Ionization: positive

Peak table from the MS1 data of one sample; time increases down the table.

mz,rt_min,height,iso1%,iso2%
650.598,15.99,5.9e1,-,-
607.561,15.99,5.1e1,-,-
512.481,15.99,4.9e1,-,-
520.447,15.99,3.7e1,51,-
141.986,15.99,3.6e1,-,-
182.190,15.99,2.5e1,-,-
715.620,15.99,2.4e1,-,-
215.121,15.99,1.9e1,-,-
715.139,15.99,1.5e1,-,-
536.473,16.00,5.2e1,-,-
649.589,16.00,4.8e1,-,-
659.572,16.00,3.2e1,-,-
700.618,16.00,2.7e1,-,-
485.325,16.00,2.1e1,-,-
466.402,16.00,9.1e0,-,-
581.545,16.01,4.6e1,-,-
642.550,16.01,4.5e1,-,-
605.532,16.01,4.2e1,-,-
617.537,16.01,4.0e1,-,-
666.638,16.01,3.7e1,-,-
720.651,16.01,3.1e1,-,-
506.435,16.01,2.6e1,-,-
681.664,16.01,1.7e1,-,-
597.462,16.01,1.4e1,-,-
609.571,16.02,5.1e1,-,-
619.556,16.02,4.7e1,-,-
586.487,16.02,3.7e1,-,-
597.580,16.02,3.6e1,-,-
629.525,16.02,2.7e1,-,-
471.307,16.02,2.2e1,-,-
722.703,16.02,2.1e1,-,-
500.478,16.02,1.8e1,-,-
627.499,16.02,1.7e1,-,-
691.659,16.02,1.7e1,-,-
511.475,16.02,1.7e1,-,-
485.314,16.02,1.6e1,-,-
505.413,16.02,1.1e1,-,-
676.615,16.02,4.3e1,-,-
656.559,16.02,3.6e1,-,-
243.878,16.02,3.2e1,-,-
519.441,16.02,1.4e1,-,-
101.516,16.02,1.0e1,-,-
644.559,16.03,5.0e1,-,-
124.094,16.03,1.4e1,-,-
765.439,16.03,1.3e1,-,-
647.579,16.04,5.2e1,-,-
621.579,16.04,4.9e1,-,-
686.619,16.04,3.3e1,-,-
496.454,16.04,3.3e1,-,-
542.531,16.04,2.9e1,-,-
470.436,16.04,2.1e1,-,-
265.963,16.04,2.1e1,-,-
630.547,16.05,5.6e1,-,-
581.535,16.05,5.4e1,-,-
338.324,16.05,2.6e1,-,-
717.654,16.05,2.3e1,-,-
530.435,16.05,2.0e1,-,-
762.668,16.05,1.4e1,-,-
534.464,16.06,4.2e1,-,-
694.619,16.06,3.9e1,-,-
518.442,16.06,3.1e1,-,-
587.485,16.06,2.9e1,-,-
543.423,16.06,1.2e1,-,-
688.616,16.07,4.5e1,-,-
563.493,16.07,3.4e1,-,-
689.628,16.07,2.2e1,-,-
726.655,16.07,1.9e1,-,-
217.101,16.07,1.2e1,-,-
551.508,16.07,4.6e1,-,-
539.505,16.07,3.0e1,-,-
633.562,16.08,5.1e1,-,-
526.495,16.08,5.0e1,-,-
690.635,16.08,4.8e1,-,-
609.566,16.08,4.7e1,-,-
553.525,16.08,3.9e1,-,-
103.964,16.08,2.0e1,-,-
743.656,16.08,1.9e1,-,-
184.982,16.09,5.1e1,-,-
628.532,16.09,4.6e1,-,-
603.521,16.09,3.6e1,-,-
645.573,16.09,3.6e1,-,-
141.001,16.09,3.4e1,-,-
656.570,16.09,3.3e1,-,-
511.463,16.09,1.8e1,-,-
678.622,16.10,5.1e1,-,-
672.591,16.10,4.9e1,-,-
548.477,16.10,4.3e1,-,-
565.517,16.10,4.2e1,-,-
659.567,16.10,3.6e1,-,-
100.014,16.10,1.2e1,-,-
567.532,16.11,4.7e1,-,-
512.488,16.11,4.1e1,-,-
572.480,16.11,3.2e1,-,-
182.961,16.11,3.1e1,-,-
705.643,16.11,2.7e1,-,-
507.433,16.11,1.9e1,-,-
644.564,16.12,5.7e1,-,-
637.617,16.12,4.2e1,-,-
617.525,16.12,3.8e1,-,-
556.531,16.12,3.4e1,-,-
441.278,16.13,4.1e1,-,-
480.411,16.13,2.6e1,-,-
736.665,16.13,2.2e1,-,-
514.502,16.13,2.1e1,-,-
101.015,16.13,1.0e1,-,-
611.583,16.13,3.1e1,-,-
141.985,16.13,2.8e1,-,-
584.558,16.13,2.7e1,-,-
427.282,16.13,2.5e1,-,-
136.023,16.13,1.5e1,-,-
540.516,16.14,5.6e1,-,-
670.573,16.14,3.9e1,-,-
665.615,16.14,3.8e1,-,-
600.518,16.14,3.5e1,-,-
570.554,16.14,3.4e1,-,-
712.611,16.14,2.2e1,-,-
102.098,16.14,1.4e1,-,-
690.621,16.15,4.9e1,-,-
565.508,16.15,3.9e1,-,-
699.584,16.15,2.5e1,-,-
593.547,16.16,5.2e1,-,-
702.636,16.16,3.8e1,-,-
498.459,16.16,3.3e1,-,-
555.537,16.16,2.7e1,-,-
667.633,16.16,2.2e1,-,-
472.461,16.16,1.6e1,-,-
529.352,16.16,1.3e1,-,-
753.661,16.16,1.0e1,-,-
524.480,16.17,5.7e1,-,-
718.646,16.17,3.4e1,-,-
694.678,16.17,3.0e1,-,-
639.614,16.17,2.8e1,-,-
638.600,16.18,5.7e1,-,-
510.478,16.18,4.0e1,-,-
273.161,16.18,2.8e1,-,-
689.625,16.18,2.6e1,-,-
584.471,16.18,1.8e1,-,-
658.566,16.18,5.1e1,-,-
649.572,16.18,4.7e1,-,-
678.640,16.18,4.7e1,-,-
553.511,16.18,4.4e1,-,-
539.501,16.18,3.6e1,-,-
546.457,16.18,3.2e1,-,-
714.626,16.18,3.1e1,-,-
518.446,16.18,2.1e1,-,-
223.980,16.18,1.6e1,-,-
157.086,16.18,8.8e0,-,-
630.553,16.19,5.3e1,-,-
661.597,16.19,3.8e1,-,-
146.981,16.19,3.5e1,-,-
226.945,16.19,2.7e1,-,-
653.645,16.19,1.6e1,-,-
284.288,16.19,1.3e1,-,-
507.451,16.19,1.2e1,-,-
142.992,16.19,1.2e1,-,-
631.549,16.20,4.6e1,-,-
542.523,16.20,3.7e1,-,-
229.142,16.20,3.0e1,-,-
598.577,16.20,2.8e1,-,-
625.610,16.20,2.7e1,-,-
471.301,16.20,2.4e1,-,-
621.375,16.20,2.2e1,-,-
568.411,16.20,1.2e1,-,-
677.481,16.20,1.1e1,-,-
659.576,16.21,3.1e1,-,-
682.592,16.21,2.9e1,-,-
186.980,16.21,2.1e1,-,-
500.482,16.21,2.0e1,-,-
728.650,16.21,1.8e1,-,-
102.087,16.21,1.5e1,-,-
414.249,16.21,1.4e1,-,-
635.581,16.22,5.0e1,-,-
642.541,16.22,4.1e1,-,-
551.495,16.22,3.5e1,-,-
496.457,16.22,3.4e1,-,-
716.623,16.22,2.9e1,-,-
720.675,16.22,2.5e1,-,-
927.177,16.22,2.3e1,-,-
644.565,16.23,5.3e1,-,-
678.625,16.23,5.3e1,-,-
619.551,16.23,5.0e1,-,-
609.574,16.23,4.8e1,-,-
702.623,16.23,4.3e1,-,-
560.480,16.23,3.9e1,-,-
663.606,16.23,3.9e1,-,-
561.470,16.23,2.9e1,-,-
158.969,16.23,2.2e1,-,-
528.514,16.23,2.2e1,-,-
113.019,16.23,1.7e1,-,-
676.624,16.24,5.7e1,-,-
522.467,16.24,4.0e1,-,-
226.948,16.24,3.7e1,-,-
584.566,16.24,3.4e1,-,-
758.681,16.24,1.8e1,-,-
605.538,16.24,5.1e1,-,-
649.584,16.24,4.5e1,-,-
591.524,16.24,4.0e1,-,-
577.517,16.24,3.7e1,-,-
677.609,16.24,3.3e1,-,-
709.592,16.24,2.4e1,-,-
